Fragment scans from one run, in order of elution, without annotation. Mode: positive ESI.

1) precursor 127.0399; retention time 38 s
• 127.0384 [100]
• 84.9591 [57]
• 82.0634 [12]
• 102.9671 [8]
• 80.9905 [6]

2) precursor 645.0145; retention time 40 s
• 482.8955 [100]
• 407.4383 [98]
• 123.0670 [86]
• 448.9073 [74]
• 526.9315 [74]
• 622.0378 [74]
• 444.4507 [65]
• 576.4482 [65]
• 202.0287 [63]
• 502.4536 [63]

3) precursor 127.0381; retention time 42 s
• 127.0389 [100]
• 84.9586 [49]
• 105.0191 [7]
• 102.9689 [6]
• 102.9506 [5]

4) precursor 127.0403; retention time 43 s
• 127.0391 [100]
• 84.9588 [69]
• 102.9716 [18]
• 120.9809 [18]
• 82.0643 [4]
• 116.9834 [4]

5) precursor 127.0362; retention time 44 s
• 127.0392 [100]
• 84.9581 [31]
• 84.0387 [7]
• 80.0498 [7]
• 86.9553 [6]
• 110.0303 [6]
• 110.0599 [6]
• 112.0069 [5]

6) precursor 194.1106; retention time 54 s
• 135.0433 [100]
• 125.0625 [45]
• 187.0795 [43]
• 160.0376 [32]
• 167.0350 [28]
• 84.9570 [22]
• 142.9757 [19]
• 145.0460 [18]
• 163.0060 [17]
• 164.9802 [17]

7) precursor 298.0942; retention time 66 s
• 136.0628 [100]
• 298.0973 [24]
• 296.1584 [11]
• 139.0910 [8]
• 202.1951 [8]
• 236.0982 [8]
• 240.0400 [7]
• 239.0384 [7]
• 181.0358 [6]
• 175.9798 [5]

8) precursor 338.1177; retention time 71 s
• 130.0674 [100]
• 301.0576 [27]
• 254.9245 [25]
• 309.8911 [25]
• 287.2383 [23]
• 310.9088 [23]
• 311.1626 [22]
• 334.8680 [22]
• 296.2349 [21]
• 173.9456 [20]

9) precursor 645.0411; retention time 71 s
• 334.1035 [100]
• 303.1957 [87]
• 310.0100 [64]
• 478.9933 [64]
• 341.0002 [62]
• 371.8762 [62]
• 396.4624 [62]
• 427.0295 [62]
• 469.9394 [62]
• 435.9298 [59]

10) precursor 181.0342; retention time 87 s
• 105.0323 [100]
• 77.0364 [12]
• 159.9726 [12]
• 141.9622 [9]
• 162.0513 [9]
• 106.0355 [9]
• 143.9704 [6]
• 134.0413 [6]
• 129.9795 [6]
• 123.0427 [5]

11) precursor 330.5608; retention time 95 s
• 162.0562 [100]
• 282.0289 [59]
• 264.0184 [36]
• 283.0286 [26]
• 300.0421 [24]
• 256.0510 [21]
• 210.0443 [20]
• 144.0453 [19]
• 238.0362 [17]
• 115.1341 [14]

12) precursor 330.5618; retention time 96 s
• 282.0302 [100]
• 162.0531 [48]
• 300.0399 [30]
• 149.0604 [23]
• 210.0426 [21]
• 190.0493 [17]
• 208.0552 [13]
• 116.0506 [12]
• 256.0473 [11]
• 264.2436 [10]

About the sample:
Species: Homo sapiens
MS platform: impact
This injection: method: C18 reverse phase, ESI positive, Maxis Impact HD; extract: ethanol-water (9:1); material: feces; clinical group: healthy; time: day 0
Study: Malawi Legume Study
